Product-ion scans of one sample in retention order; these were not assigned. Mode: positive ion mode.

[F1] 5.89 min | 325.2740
282.293   100
307.196   96
119.093   93
239.173   93
210.191   91
281.304   91
292.883   89
309.202   87
290.189   85
163.087   84
193.102   84
215.180   84
179.002   80
235.210   80
323.221   80
233.151   78
323.187   78
284.269   75
305.180   75
325.276   75
308.195   71
265.253   69
289.183   69
285.292   65
98.066   64
135.117   62
256.915   62
306.258   60
273.030   58
77.938   56
209.116   56
248.242   56
308.292   56
243.135   53

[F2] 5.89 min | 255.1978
143.853   100
194.996   84
123.116   81
195.096   79
210.133   79
96.051   73
237.219   73
219.134   71
231.150   69
191.152   68
137.095   63
163.138   63
220.222   61
212.201   60
219.178   56
115.907   53
135.117   53
218.963   48
177.164   47
141.128   37
126.100   21
242.267   10

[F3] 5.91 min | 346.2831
328.318   100
224.108   74
311.312   70
237.164   62
266.155   62
115.081   57
289.155   57
314.689   57
330.335   56
163.143   54
340.843   54
310.300   52
329.327   50
267.211   47
229.181   45
344.302   45
330.147   42
331.237   42
300.163   41
271.172   39
153.123   37
343.940   37
115.058   36
148.873   29
179.052   26
339.939   22
341.372   16
208.849   12

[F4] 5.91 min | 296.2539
176.064   100
294.209   100
161.144   89
153.138   85
288.171   85
109.098   71
257.240   71
111.121   68
137.139   66
219.172   66
277.213   66
91.058   63
237.229   61
285.949   56
191.818   53
198.811   53
257.036   50
279.228   50
140.984   48
160.137   44
277.191   44
293.026   40
233.181   37

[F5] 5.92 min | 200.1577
175.183   100
178.106   92
128.108   81
184.102   78
196.176   75
182.983   71
183.161   71
95.092   68
198.115   68
116.974   59
170.954   56
168.014   54
175.051   47
183.086   39

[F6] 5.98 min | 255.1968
219.214   100
135.124   48
121.110   48
167.144   47
119.086   45
87.914   44
150.145   43
218.203   42
129.092   41
147.127   41
155.033   40
181.168   39
149.132   38
195.171   38
125.136   36
111.081   35
239.074   35
109.106   34
220.219   34
239.142   32
217.195   31
191.179   30
237.183   30
98.108   29
213.141   29
237.221   27
163.148   27
168.148   25
185.143   15
94.944   6

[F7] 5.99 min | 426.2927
233.111   100
307.172   84
155.102   77
307.252   74
154.100   73
261.104   70
323.308   63
335.177   61
366.145   61
297.184   60
308.257   60
426.296   60
123.081   59
351.126   59
367.037   59
397.226   59
375.223   57
112.099   56
257.189   56
404.198   56
281.180   51
151.108   50
199.159   50
365.137   50
209.070   49
256.041   49
308.306   49
204.961   47
315.240   47
380.255   44
424.281   43
87.048   41
302.764   39
295.108   37
382.677   34
287.179   29

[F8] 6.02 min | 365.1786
363.255   100
363.210   92
307.093   91
227.068   73
327.198   73
345.228   67
363.348   65
293.244   64
288.158   63
154.107   62
252.095   58
284.732   58
349.149   58
349.192   58
223.138   56
282.313   55
323.185   55
272.978   53
341.975   53
221.862   51
350.128   51
349.119   50
363.162   50
329.215   49
343.095   49
101.071   47
269.183   45
307.147   45
308.733   42
363.291   42
146.883   41
318.258   41
349.975   38
309.051   37
340.193   36
124.030   35

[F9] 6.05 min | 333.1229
253.220   100
191.110   38
319.096   36
133.082   33
147.985   33
313.193   32
309.201   31
229.087   30
331.101   29
275.165   27
240.999   25
272.823   25
289.098   24
289.186   22
197.116   21
152.975   21
293.203   21
314.283   20
331.188   19
269.183   11

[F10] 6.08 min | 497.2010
495.293   100
478.333   86
177.087   80
298.214   76
495.257   72
367.163   70
493.233   66
295.149   63
116.970   62
130.073   62
188.110   62
181.130   61
149.101   59
80.050   57
372.245   55
441.229   55
100.947   54
213.104   54
225.107   54
225.155   54
385.255   54
289.176   53
377.191   53
173.082   51
338.297   51
427.093   51
169.161   49
459.368   49
171.103   47
185.065   46
301.049   46
327.209   46
403.202   46
265.156   45
459.026   45
305.197   43

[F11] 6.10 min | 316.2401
260.009   100
281.344   100
229.076   90
268.299   90
197.771   88
253.221   85
316.239   83
274.091   79
278.238   77
226.957   75
256.309   73
227.035   71
256.274   71
225.138   69
287.709   69
298.245   67
314.361   67
279.225   63
298.311   63
299.198   63
271.133   60
135.119   54
314.195   54
246.874   40
305.959   35
203.031   23
182.954   21
291.696   10

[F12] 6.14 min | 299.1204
122.107   100
243.225   88
260.201   86
145.910   83
141.073   76
175.151   76
243.089   73
277.796   73
233.108   71
181.018   69
127.004   68
201.186   66
271.120   66
279.208   63
109.104   59
257.246   56
282.286   56
178.182   47
175.214   37

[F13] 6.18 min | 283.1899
109.922   100
111.083   100
112.031   96
121.102   92
257.253   92
263.221   90
265.149   90
281.287   90
177.161   78
222.054   74
243.231   72
245.228   70
164.151   68
281.180   66
189.135   54
158.131   52
223.132   52
279.244   30

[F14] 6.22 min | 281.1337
279.121   100
129.119   95
112.128   89
223.028   89
133.108   85
239.050   77
246.155   77
111.924   76
237.143   71
173.137   69
235.167   68
129.069   66
199.147   66
244.135   66
243.241   63
207.186   61
247.235   60
155.147   58
181.133   58
279.228   58
245.225   56
153.162   55
205.160   50
221.000   48
143.865   45
249.929   44

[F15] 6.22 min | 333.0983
331.240   100
239.247   80
293.200   79
292.175   77
313.274   76
224.061   74
271.172   70
295.238   68
213.133   67
235.204   65
271.100   64
255.237   62
215.183   61
290.165   61
251.025   58
253.215   56
90.889   53
289.176   51
314.265   51
167.071   50
259.015   50
331.143   48
221.124   45
315.268   44
331.019   38
239.983   33
268.146   32
310.102   30
238.767   18
206.790   8

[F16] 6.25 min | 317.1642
315.229   100
202.787   41
299.156   40
259.098   39
273.145   39
137.139   37
229.163   37
305.235   35
283.229   34
161.093   33
280.240   32
155.065   29
315.346   27
278.301   22

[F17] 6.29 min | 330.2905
312.323   100
164.156   55
159.073   49
277.246   49
271.169   43
291.220   42
267.276   38
117.071   37
119.087   37
105.073   36
294.155   36
313.331   36
314.336   35
282.317   34
328.255   34
277.289   33
295.328   32
149.133   31
287.169   30
314.300   30
261.095   27
310.323   27
300.311   24
163.072   23
307.245   23
294.305   22
98.977   21

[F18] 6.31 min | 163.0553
105.038   100
146.084   22
146.963   20
143.078   19
131.069   18
161.108   16
147.093   16
113.884   11
148.012   9
146.980   8

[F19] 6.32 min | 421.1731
365.137   100
419.274   83
286.131   60
393.933   50
125.098   50
419.183   47
346.284   45
415.228   45
333.178   43
292.206   42
314.075   40
300.187   38
383.238   38
377.350   36
321.146   34
368.197   34
261.178   33
195.026   31
320.246   31
410.981   30
214.064   29
419.118   29
197.055   28
264.146   27
184.116   25
372.195   22
389.128   21
243.924   20
251.161   17
416.092   15
239.835   12
185.989   10
412.182   5

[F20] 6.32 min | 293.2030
160.136   100
277.213   83
151.112   78
212.094   70
231.216   68
162.138   55
139.114   52
161.137   52
245.141   52
210.159   51
231.171   49
273.215   49
159.123   47
145.099   46
259.191   45
123.123   42
291.152   42
274.071   40
142.120   38
177.169   38
181.120   38
213.057   36
216.019   36
115.962   34
260.224   32
156.080   28
241.091   22

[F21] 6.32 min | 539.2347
537.342   100
536.832   85
318.169   61
495.792   56
343.217   55
501.494   53
197.136   50
537.430   50
240.113   50
499.481   48
384.154   46
393.238   46
235.231   45
510.722   44
114.097   43
431.336   43
452.873   43
521.328   43
285.139   42
340.240   42
463.309   42
500.990   42
511.748   42
254.131   41
297.232   41
537.234   40
496.155   39
504.467   39
506.785   39
523.348   39
217.156   38
528.254   38
133.084   37
366.100   37
536.374   37

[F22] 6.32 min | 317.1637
315.219   100
155.152   78
133.105   66
274.113   66
270.154   62
298.300   62
231.795   59
298.276   59
272.206   57
235.250   51
269.961   50
129.074   46
211.167   46
227.131   45
175.141   42
300.670   37
165.879   15

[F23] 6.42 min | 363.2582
133.087   100
195.123   95
196.929   71
354.203   64
243.101   61
350.173   60
93.074   58
91.103   57
206.969   57
301.136   52
265.146   50
308.230   50
288.165   48
322.258   46
213.223   44
267.176   43
361.246   42
199.985   39
267.846   39
363.262   38
115.139   37
204.087   35
361.197   27
323.184   26
227.200   24
256.134   20
361.291   14

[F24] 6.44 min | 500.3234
209.122   100
236.154   97
419.219   97
421.697   81
459.667   81
397.210   80
277.090   75
457.208   75
345.200   72
424.239   71
277.160   68
283.265   62
162.120   61
256.232   61
306.185   61
387.230   61
448.218   61
373.113   59
467.151   59
498.317   59
367.155   58
486.384   58
160.129   56
426.279   56
475.224   56
144.075   55
177.116   55
219.104   55
483.496   55
334.130   54
363.310   54
483.365   54
105.043   52
477.724   52
375.053   51
460.191   51

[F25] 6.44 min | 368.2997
327.198   100
366.137   71
137.132   38
171.144   36
209.064   35
276.157   35
354.191   32
327.146   31
331.222   31
345.217   31
366.229   31
328.227   30
125.098   29
329.186   28
328.199   27
239.164   27
253.177   27
279.235   27
333.316   27
147.175   26
199.133   26
268.257   25
227.137   25
117.075   24
299.263   23
350.325   23
253.152   23
269.030   22
289.890   21
307.242   21
310.284   21
366.281   21
185.143   20
94.025   18

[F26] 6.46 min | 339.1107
301.139   100
291.196   73
299.101   67
324.321   58
318.659   57
193.088   56
337.112   53
111.983   52
263.199   52
308.907   52
316.131   52
239.126   49
255.093   49
277.189   49
244.997   48
323.652   44
321.222   42
324.275   42
187.978   41
303.246   40
325.326   38
85.956   37
335.794   37
337.235   36
142.933   35
337.412   26
275.116   23
189.050   22

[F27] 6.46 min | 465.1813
385.295   100
425.185   40
463.286   40
386.291   30
443.195   28
157.111   26
275.195   26
425.367   25
250.108   23
112.996   23
169.106   22
427.158   22
179.119   22
267.208   22
136.923   21
145.104   21
441.225   21
375.223   21
350.202   20
345.932   19
394.193   19
228.976   18
261.220   18
444.206   18
300.152   18
295.217   18
323.097   18
245.150   17
280.996   17
157.046   17
330.176   17
261.992   16
401.202   16
431.323   16
295.241   16
371.166   16

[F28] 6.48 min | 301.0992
245.077   100
283.313   76
167.148   74
135.119   67
211.118   64
299.280   64
151.113   62
226.217   61
248.242   61
160.984   59
244.204   59
116.052   55
241.215   55
258.264   55
133.089   53
246.173   50
299.359   50
163.160   42
298.362   41
230.215   38
217.006   36
243.113   33
176.825   18

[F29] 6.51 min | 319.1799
231.107   100
317.204   92
258.109   82
185.138   75
207.132   72
302.221   69
185.081   66
280.753   66
227.056   62
301.211   62
317.126   62
151.118   57
277.140   57
263.063   56
300.273   49
281.217   43
248.176   36
110.064   33
244.123   21

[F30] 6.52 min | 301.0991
109.108   100
182.099   92
258.256   92
193.110   90
284.041   80
181.160   67
299.143   53
299.267   53
254.245   48
299.205   38
261.902   30

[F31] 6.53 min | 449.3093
262.076   100
199.066   98
221.053   97
223.090   88
261.146   81
446.399   81
447.307   81
398.914   79
153.096   77
128.153   75
339.158   74
317.211   72
445.327   72
356.878   70
391.357   70
385.130   68
421.031   68
447.262   68
395.296   67
449.316   67
249.246   65
365.144   65
388.241   63
253.012   61
447.420   61
174.039   60
209.116   60
211.112   60
278.214   58
389.309   58
447.215   58
447.346   58
95.053   56
217.144   56
383.144   56
429.337   56

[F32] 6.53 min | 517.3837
496.337   100
385.346   99
425.189   97
301.141   91
384.345   86
160.133   82
364.206   72
485.796   70
109.106   68
265.166   66
515.437   63
385.415   60
271.795   58
514.331   58
265.195   57
443.201   57
477.328   57
130.998   55
165.062   54
228.976   54
160.157   53
359.187   53
145.106   52
342.192   51
385.376   51
326.202   49
391.696   48
421.207   48
247.164   47
220.045   46
427.179   46
427.319   46
469.214   45
466.098   44
171.106   43
457.799   43

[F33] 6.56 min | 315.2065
224.207   100
158.026   90
273.158   83
250.199   81
313.206   78
251.246   75
88.900   73
297.250   71
221.222   70
269.131   67
205.063   65
223.209   62
285.149   62
149.134   60
255.036   60
205.203   59
313.232   59
295.170   54
206.191   52
228.100   52
231.985   49
295.228   48
135.003   44
269.239   40
278.019   35
270.871   33
271.329   33
270.799   25
274.179   24
270.903   13

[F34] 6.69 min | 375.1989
140.042   100
223.073   69
139.993   64
129.072   56
241.747   54
373.216   54
352.689   53
262.147   52
351.208   51
341.184   48
333.243   47
319.786   45
173.121   43
342.167   43
373.351   43
328.222   37
372.325   34
289.176   33
341.306   32
373.272   29
301.785   24
299.087   21
299.112   20

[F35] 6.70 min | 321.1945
319.226   100
151.118   41
231.177   34
161.138   33
249.136   33
253.145   32
188.131   32
181.077   30
109.108   28
255.087   23
205.132   22
277.206   22
261.188   21
223.049   19
315.307   10
305.242   5

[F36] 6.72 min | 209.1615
191.184   100
95.088   92
109.105   83
192.179   73
151.144   67
113.098   63
179.183   63
190.846   31
134.175   12

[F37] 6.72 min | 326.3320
264.780   100
125.094   79
283.155   79
171.175   77
199.029   75
267.087   75
253.116   69
213.194   67
261.107   67
135.012   64
167.132   64
253.253   62
212.158   61
267.274   57
290.232   57
233.193   52
140.108   49
158.018   49
115.956   44
167.055   25
186.228   23
259.165   18
136.947   8

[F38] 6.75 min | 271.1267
160.140   100
187.095   78
259.088   77
209.189   72
269.147   70
138.120   68
143.149   61
192.179   61
135.008   59
248.232   58
192.226   53
176.971   49
253.158   49
191.182   48
269.209   48
119.089   46
225.187   44
229.223   44
172.182   43
243.194   41
238.054   40
209.081   32
231.782   6

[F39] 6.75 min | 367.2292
365.254   100
194.066   93
95.099   73
107.076   69
284.715   64
177.143   61
283.149   61
284.081   60
137.844   54
229.060   52
288.124   52
365.133   52
274.159   49
333.283   49
287.165   46
213.162   42
255.872   40
305.193   40
351.317   39
134.853   37
228.040   34
153.029   33
283.112   33
303.125   31
324.318   31
233.096   24
343.836   19
327.037   18

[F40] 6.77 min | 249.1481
202.048   100
194.132   84
135.121   83
158.011   75
190.088   75
167.112   65
239.238   65
145.978   63
158.958   59
249.152   57
228.100   56
225.185   46
135.078   24
223.037   14

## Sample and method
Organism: Homo sapiens
Acquired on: maXis
Study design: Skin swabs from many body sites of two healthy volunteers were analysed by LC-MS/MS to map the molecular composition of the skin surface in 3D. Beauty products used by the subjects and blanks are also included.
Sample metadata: clinical group: healthy; method: electrospray ionization (positive), C18 reverse phase, maXis Impact; extract: ethanol-water (1:1); material: skin swab
Data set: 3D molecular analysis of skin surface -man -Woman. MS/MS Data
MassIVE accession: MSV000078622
